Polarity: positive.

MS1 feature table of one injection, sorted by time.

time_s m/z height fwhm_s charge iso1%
896 541.431 3.9e1 4 - -
896 613.506 3.3e1 3 - -
897 440.352 8.4e1 6 - -
897 431.323 4.4e1 11 - -
897 436.371 4.3e1 10 - -
897 790.584 4.1e1 8 - -
897 581.560 3.6e1 3 - -
898 518.461 6.8e1 4 - -
898 517.441 5.8e1 5 - -
898 622.599 4.9e1 6 - -
898 596.579 4.2e1 6 - -
898 648.622 4.1e1 9 1 46
898 174.956 4.0e1 8 - -
898 516.448 5.7e1 4 - -
898 503.417 5.6e1 10 - -
898 396.337 5.3e1 4 - -
898 540.538 4.4e1 4 - -
898 498.498 4.0e1 4 - -
898 607.562 3.9e1 4 - -
898 256.908 3.8e1 5 - -
898 434.354 3.4e1 5 - -
899 477.410 7.5e1 8 - -
899 522.490 7.1e1 7 - -
899 493.436 6.8e1 16 - -
899 574.508 5.7e1 5 - -
899 409.345 5.4e1 7 - -
899 511.383 4.9e1 4 - -
899 515.420 4.9e1 5 - -
899 618.572 4.7e1 19 - -
899 644.593 3.4e1 6 - -
899 421.341 8.8e1 13 - -
899 463.386 7.8e1 9 - -
899 531.453 7.3e1 11 - -
899 543.445 6.1e1 7 - -
900 438.375 9.0e1 4 - -
900 512.406 8.9e1 3 - -
900 284.908 8.5e1 5 - -
900 470.458 6.2e1 3 - -
900 433.341 6.0e1 11 - -
900 408.349 5.7e1 6 - -
900 498.488 4.7e1 9 - -
900 149.020 4.6e1 7 - -
900 357.256 4.4e1 14 - -
900 612.524 4.2e1 4 - -
900 662.636 3.3e1 10 - -
900 751.521 2.9e1 5 - -
900 180.954 2.9e1 3 - -
900 117.959 2.8e1 23 - -
900 140.994 8.9e1 53 - -
900 424.362 7.8e1 12 - -
900 453.402 6.0e1 4 - -
900 526.528 3.1e1 5 - -
901 495.459 7.4e1 5 - -
901 464.413 7.1e1 6 - -
901 584.465 6.9e1 6 - -
901 540.535 4.9e1 5 - -
901 537.491 4.5e1 4 - -
901 511.482 4.4e1 6 - -
901 601.531 4.0e1 5 - -
901 394.339 3.8e1 11 - -
901 476.411 8.7e1 21 - -
901 426.391 4.6e1 3 - -
901 602.540 4.5e1 4 - -
901 474.392 4.4e1 9 - -
902 243.880 1.1e2 32 - -
902 526.423 1.1e2 11 - -
902 566.537 8.1e1 15 - -
902 477.403 7.5e1 11 - -
902 467.429 6.4e1 7 - -
902 597.492 5.9e1 3 - -
902 153.949 4.5e1 31 - -
902 684.596 3.5e1 5 - -
902 412.374 3.3e1 4 - -
902 176.949 3.1e1 4 - -
902 241.881 3.0e1 6 - -
902 614.476 1.2e2 8 - -
902 702.525 7.8e1 5 - -
902 564.533 7.7e1 5 - -
902 464.404 6.9e1 5 - -
902 425.365 5.8e1 8 - -
902 245.878 4.7e1 14 - -
902 415.293 3.4e1 6 - -
903 489.398 8.3e1 6 - -
903 576.531 7.1e1 9 - -
903 606.573 6.7e1 12 - -
903 401.274 5.1e1 5 - -
903 522.480 9.8e1 14 - -
903 606.585 6.9e1 4 - -
903 462.391 6.5e1 16 - -
903 588.533 5.5e1 5 - -
903 646.607 4.7e1 10 - -
903 690.674 3.7e1 4 - -
903 678.667 2.8e1 4 - -
904 437.365 7.0e1 11 - -
904 439.384 5.9e1 5 - -
904 468.363 5.8e1 5 - -
904 407.321 5.3e1 3 - -
904 623.624 4.1e1 5 - -
904 397.337 3.7e1 4 - -
904 647.598 3.2e1 4 - -
904 141.982 1.3e2 15 - -
904 614.483 1.1e2 8 - -
904 490.422 9.7e1 29 - -
904 536.499 8.0e1 11 - -
904 487.380 7.7e1 5 - -
904 470.453 7.1e1 10 - -
904 580.559 7.0e1 4 - -
904 620.593 6.7e1 3 - -
904 516.437 6.3e1 8 - -
904 630.583 5.2e1 5 - -
904 379.303 5.2e1 4 - -
904 526.514 5.1e1 3 - -
904 156.989 4.8e1 18 - -
904 747.561 4.7e1 9 - -
904 672.529 4.5e1 4 - -
904 291.247 3.2e1 4 - -
905 468.438 8.6e1 6 - -
905 423.349 8.3e1 6 - -
905 558.486 6.0e1 5 - -
905 144.983 5.9e1 6 - -
905 420.339 4.9e1 5 - -
905 145.953 4.7e1 11 - -
905 471.364 3.5e1 4 - -
905 621.618 3.2e1 6 - -
905 475.399 1.6e2 22 - -
905 600.489 9.3e1 7 - -
905 481.440 8.7e1 9 - -
905 443.330 7.4e1 24 - -
905 422.359 7.3e1 4 - -
905 503.424 6.6e1 11 - -
905 396.332 6.0e1 10 - -
905 442.427 4.7e1 3 - -
905 511.391 4.4e1 3 - -
905 605.573 4.2e1 6 - -
905 609.606 3.6e1 8 - -
906 564.517 1.0e2 4 - -
906 538.509 7.7e1 8 - -
906 512.401 7.3e1 3 - -
906 602.526 7.1e1 5 - -
906 594.579 6.9e1 8 - -
906 174.955 4.1e1 3 - -
906 286.903 4.0e1 8 - -
906 180.954 2.9e1 8 - -
906 608.581 6.7e1 3 - -
906 537.507 5.3e1 4 - -
906 429.311 5.1e1 7 - -
906 619.443 3.6e1 5 - -
907 143.959 1.5e2 68 - -
907 496.471 9.7e1 7 - -
907 411.346 6.4e1 15 - -
907 450.389 5.9e1 15 - -
907 578.540 9.1e1 18 - -
907 517.435 8.5e1 17 - -
907 542.423 8.0e1 5 - -
907 598.483 7.2e1 3 - -
907 514.417 5.3e1 10 - -
907 716.531 4.7e1 5 - -
907 273.164 3.2e1 9 - -
907 848.616 3.2e1 8 - -
907 139.924 2.8e1 8 - -
908 435.354 8.1e1 20 - -
908 453.395 7.1e1 8 - -
908 540.435 6.4e1 5 - -
908 746.548 5.8e1 6 - -
908 462.385 5.6e1 5 - -
908 474.385 4.8e1 6 - -
908 440.354 1.2e2 12 - -
908 573.461 1.1e2 5 - -
908 556.446 1.0e2 4 - -
908 504.437 9.5e1 5 - -
908 580.559 8.4e1 4 - -
908 256.907 3.9e1 8 - -
908 510.384 3.7e1 4 - -
908 804.590 3.5e1 10 - -
908 514.521 3.0e1 6 - -
909 282.271 9.7e1 10 - -
909 507.452 9.4e1 14 - -
909 571.463 7.9e1 16 - -
909 604.554 7.6e1 6 - -
909 568.444 3.9e1 5 - -
909 368.296 3.4e1 4 - -
909 158.966 3.1e1 5 - -
909 652.652 3.1e1 9 - -
909 530.455 1.1e2 27 - -
909 466.420 1.0e2 4 - -
909 602.545 5.9e1 5 - -
909 450.379 5.7e1 4 - -
909 484.488 5.4e1 6 - -
909 644.591 4.4e1 3 - -
909 174.958 4.2e1 4 - -
909 117.961 3.3e1 6 - -
910 452.394 9.9e1 6 - -
910 523.478 8.9e1 4 - -
910 223.985 8.2e1 63 - -
910 469.436 7.5e1 4 - -
910 456.445 6.2e1 14 - -
910 142.990 5.7e1 21 - -
910 593.567 5.0e1 7 - -
910 494.803 5.0e1 5 - -
910 629.515 4.8e1 5 - -
910 582.475 3.6e1 3 - -
910 399.285 3.0e1 5 - -
910 476.406 1.2e2 20 - -
910 566.547 9.0e1 7 - -
910 551.503 6.8e1 7 - -
910 462.393 6.7e1 4 - -
910 379.295 6.0e1 11 - -
910 648.620 5.9e1 7 - -
910 460.361 5.1e1 10 - -
910 526.524 4.9e1 8 - -
910 176.953 3.6e1 16 - -
910 393.308 3.6e1 13 - -
910 110.017 3.4e1 23 - -
910 190.980 3.3e1 8 - -
910 666.662 3.3e1 4 - -
911 524.500 9.9e1 12 1 54
911 498.398 9.1e1 4 - -
911 115.965 8.2e1 37 - -
911 482.382 7.4e1 4 - -
911 541.436 6.6e1 4 - -
911 448.369 6.3e1 4 - -
911 596.591 5.7e1 8 - -
911 607.592 4.8e1 5 - -
911 553.435 4.7e1 9 - -
911 660.632 4.3e1 6 - -
911 688.516 3.7e1 5 - -
911 674.639 3.7e1 7 - -
911 454.390 1.3e2 3 - -
911 526.429 1.3e2 4 - -
911 467.420 9.3e1 9 - -
911 546.484 9.0e1 18 - -
911 620.587 8.2e1 3 - -
911 615.500 8.1e1 5 - -
911 459.348 7.6e1 6 - -
911 527.424 7.5e1 11 - -
911 470.461 7.2e1 10 - -
911 543.445 6.9e1 7 - -
911 582.576 5.9e1 6 - -
911 554.559 5.3e1 6 - -
911 760.567 5.3e1 8 - -
911 674.494 3.9e1 7 - -
911 429.320 3.8e1 5 - -
911 178.985 3.1e1 12 - -
912 284.906 9.3e1 20 - -
912 547.481 9.2e1 5 - -
912 545.470 8.2e1 9 - -
912 618.568 7.8e1 4 - -
912 559.475 7.6e1 8 - -
912 642.526 7.4e1 7 - -
912 632.591 6.7e1 2 - -
912 746.558 5.9e1 7 - -
912 427.380 5.8e1 8 - -
912 453.777 5.1e1 14 - -
912 338.341 2.9e1 7 - -
912 141.982 1.6e2 37 - -
912 182.960 1.2e2 81 - -
912 493.436 1.0e2 19 - -
912 483.452 9.0e1 6 - -
912 335.269 7.8e1 22 - -
912 511.484 6.9e1 8 - -
912 599.485 6.4e1 6 - -
912 420.339 5.7e1 6 - -
912 644.489 5.6e1 8 - -
912 790.576 5.1e1 4 - -
912 730.547 4.4e1 4 - -
912 657.551 4.2e1 3 - -
912 699.591 4.1e1 9 - -
912 703.520 3.9e1 10 - -
912 707.487 3.6e1 9 - -
912 415.299 3.4e1 5 - -
913 452.398 1.1e2 27 - -
913 549.498 1.0e2 9 - -
913 576.524 9.0e1 10 - -
913 592.561 7.7e1 20 - -
913 512.405 7.5e1 15 - -
913 568.562 6.5e1 15 - -
913 616.458 6.2e1 9 - -
913 397.338 4.3e1 5 - -
913 635.609 4.2e1 7 - -
913 395.332 4.0e1 7 - -
913 291.247 3.7e1 7 - -
913 538.518 9.8e1 4 - -
913 461.373 8.7e1 10 - -
913 515.412 8.6e1 10 - -
913 643.522 4.9e1 4 - -
913 114.014 3.9e1 44 - -
913 539.412 3.4e1 4 - -
913 156.992 3.3e1 5 - -
913 270.277 3.0e1 3 - -
913 528.542 3.0e1 6 - -
913 432.340 2.9e1 5 - -
914 481.441 8.8e1 6 - -
914 499.387 7.8e1 9 - -
914 601.503 7.4e1 6 - -
914 525.495 6.9e1 3 - -
914 650.636 5.5e1 11 - -
914 514.510 3.7e1 5 - -
914 302.892 3.0e1 8 - -
914 140.994 1.3e2 50 - -
914 594.576 8.7e1 6 - -
914 145.955 7.0e1 57 - -
914 561.500 6.6e1 18 - -
914 111.278 5.0e1 24 - -
914 641.512 5.0e1 7 - -
914 101.009 4.7e1 37 - -
914 676.652 4.2e1 4 - -
915 598.489 8.4e1 9 - -
915 604.552 7.7e1 5 - -
915 613.518 4.9e1 4 - -
915 138.978 3.2e1 6 - -
915 282.215 3.0e1 4 - -
915 438.382 1.0e2 18 - -
915 401.280 8.2e1 19 - -
915 551.515 7.1e1 4 - -
915 469.436 6.9e1 11 - -
915 605.570 5.3e1 5 - -
915 426.391 4.7e1 4 - -
915 373.240 2.8e1 6 - -
916 477.406 1.3e2 11 - -
916 504.434 1.1e2 7 - -
916 540.530 7.9e1 11 - -
916 565.527 7.4e1 6 - -
916 587.491 7.1e1 8 - -
916 716.536 6.8e1 10 - -
916 165.989 6.3e1 43 - -
916 450.385 6.3e1 10 - -
916 636.628 5.8e1 5 - -
916 448.375 5.6e1 6 - -
916 644.601 5.1e1 4 - -
916 460.360 4.5e1 6 - -
916 595.590 4.4e1 3 - -
916 381.198 4.4e1 9 - -
916 651.520 4.2e1 4 - -
916 617.567 3.3e1 3 - -
916 466.415 1.3e2 7 - -
916 584.491 9.5e1 5 - -
916 357.259 5.6e1 6 - -
916 747.548 4.1e1 13 - -
916 291.250 3.6e1 5 - -
916 791.583 3.5e1 6 - -
916 102.090 3.5e1 4 - -
916 444.324 3.2e1 6 - -
917 620.602 9.1e1 5 - -
917 437.369 8.9e1 12 - -
917 543.440 8.0e1 7 - -
917 618.578 7.5e1 5 - -
917 409.342 7.3e1 11 - -
917 579.547 6.1e1 5 - -
917 286.902 5.0e1 34 - -
917 172.980 3.0e1 10 - -
917 522.489 1.3e2 7 - -
917 556.439 9.3e1 7 - -
917 526.525 7.5e1 4 - -
917 634.601 6.9e1 15 - -
917 593.556 6.8e1 6 - -
917 633.562 5.3e1 4 - -
917 429.304 5.0e1 6 - -
917 494.807 4.9e1 14 - -
917 117.959 3.8e1 15 - -
917 673.503 3.7e1 3 - -
918 496.467 1.5e2 10 - -
918 584.480 1.0e2 14 - -
918 499.393 8.1e1 5 - -
918 557.450 8.0e1 4 - -
918 585.477 7.7e1 17 - -
918 624.631 5.3e1 3 - -
918 583.476 5.3e1 6 - -
918 626.526 4.4e1 4 - -
918 113.015 1.2e2 43 - -
918 546.481 1.0e2 5 - -
918 561.492 9.4e1 6 - -
918 527.420 9.3e1 8 - -
918 533.471 9.2e1 4 - -
918 525.503 6.9e1 7 - -
918 648.624 6.8e1 5 - -
918 502.420 6.4e1 6 - -
918 625.526 4.8e1 3 - -
918 393.309 4.1e1 7 - -
918 669.290 4.0e1 5 - -
918 638.527 3.5e1 5 - -
919 506.458 1.3e2 25 - -
919 459.344 1.0e2 3 - -
919 571.467 9.5e1 7 - -
919 498.390 8.8e1 37 - -
919 464.408 8.4e1 6 - -
919 551.510 7.7e1 3 - -
919 142.988 6.3e1 7 - -
919 407.328 6.2e1 14 - -
919 500.397 5.3e1 11 - -
919 646.628 4.6e1 5 - -
919 676.648 4.2e1 6 - -
919 217.102 2.9e1 10 - -
919 774.582 2.9e1 5 - -
919 522.482 1.6e2 3 - -
919 572.460 1.4e2 4 - -
919 243.881 1.4e2 38 - -
919 600.490 1.1e2 11 - -
919 511.486 9.7e1 5 - -
919 433.341 9.3e1 18 - -
919 101.507 5.8e1 38 - -
